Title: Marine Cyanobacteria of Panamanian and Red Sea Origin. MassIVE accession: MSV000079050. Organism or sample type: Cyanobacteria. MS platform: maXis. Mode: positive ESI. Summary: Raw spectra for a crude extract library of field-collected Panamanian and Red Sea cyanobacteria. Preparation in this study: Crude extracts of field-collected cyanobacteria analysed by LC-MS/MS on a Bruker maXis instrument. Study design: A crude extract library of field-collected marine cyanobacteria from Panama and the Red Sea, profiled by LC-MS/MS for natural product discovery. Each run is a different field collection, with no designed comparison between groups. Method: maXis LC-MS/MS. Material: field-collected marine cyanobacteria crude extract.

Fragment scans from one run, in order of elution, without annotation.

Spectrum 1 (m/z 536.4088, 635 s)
536.4075;999
450.3350;342
236.1286;220
276.1209;217
121.0639;182
533.2548;133
254.1319;127
435.2531;127
451.3385;127
507.2766;127
139.0769;124
177.0564;116
213.0757;105
169.0623;96

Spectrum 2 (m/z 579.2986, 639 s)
579.2965;999
577.2728;220
533.2558;181
447.2203;156
576.3893;142
521.2083;135
548.2499;132
550.2504;122
446.2123;118
561.3030;112
468.2401;106
577.5008;95
461.2303;91
450.2288;86

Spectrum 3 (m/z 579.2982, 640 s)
579.2966;999
577.2847;303
533.2528;248
447.2100;126
460.2250;119
449.2349;106
227.1787;105
550.2501;101
534.2579;95
461.2321;92
548.2491;91
462.2470;86
551.2504;84
522.2583;82

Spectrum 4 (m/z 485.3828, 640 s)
485.3805;999
482.3875;244
172.1148;125
483.3902;112
341.3247;80
436.2079;75
207.1877;54
166.1453;52

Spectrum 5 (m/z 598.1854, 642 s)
596.1833;999
598.1824;567
494.1503;380
595.2882;318
496.1552;310
495.1529;278
596.2927;206
542.1992;190
568.1876;175
595.1810;174
550.1714;144
493.1113;127
467.1279;118
569.2017;110

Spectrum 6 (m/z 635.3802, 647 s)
635.3758;999
251.0931;378
633.1475;291
559.2700;211
269.1040;203
233.0793;190
205.0879;160
463.2246;150
633.4155;140
560.2767;112
252.0942;109
575.3593;100
187.0733;97
632.4023;88

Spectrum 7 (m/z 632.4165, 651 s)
632.4160;999
251.0943;426
630.4025;390
371.1051;337
559.2702;311
233.0792;277
244.1341;248
575.3540;248
234.0797;241
630.3349;241
373.0929;228
520.2961;220
629.2432;209
361.0269;199

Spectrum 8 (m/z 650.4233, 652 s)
579.2551;999
552.2686;955
421.2379;772
503.2389;716
422.2414;713
535.2704;694
466.2303;581
465.2252;538
537.2453;511
504.2452;428
508.2828;423
549.2833;393
650.4149;383
575.2596;379

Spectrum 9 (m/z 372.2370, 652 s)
340.2104;999
372.2360;749
356.2220;589
356.7227;460
341.2126;332
357.2268;187
181.0952;168
357.7235;141
134.0957;134
166.0676;115
140.0524;112
342.2159;109
340.7056;105
105.0700;104

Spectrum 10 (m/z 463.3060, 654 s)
463.3044;999
143.0248;53
446.7347;38
446.6548;37
461.3111;31
461.3634;29
188.0512;28
242.9741;28
134.0971;26

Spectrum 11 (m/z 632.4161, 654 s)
632.4124;999
262.1400;290
572.3891;264
371.1032;208
373.1028;206
223.0652;196
251.0916;189
630.4106;177
244.1287;173
293.1695;167
619.2893;161
211.0976;157
372.1031;157
300.0620;150

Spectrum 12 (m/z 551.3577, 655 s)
549.3397;999
551.3561;828
225.0772;282
489.3227;225
167.0712;220
207.0676;213
185.0800;185
139.0747;181
377.1915;170
205.0482;130
165.0470;120
379.2107;113
439.2329;112
491.3296;112
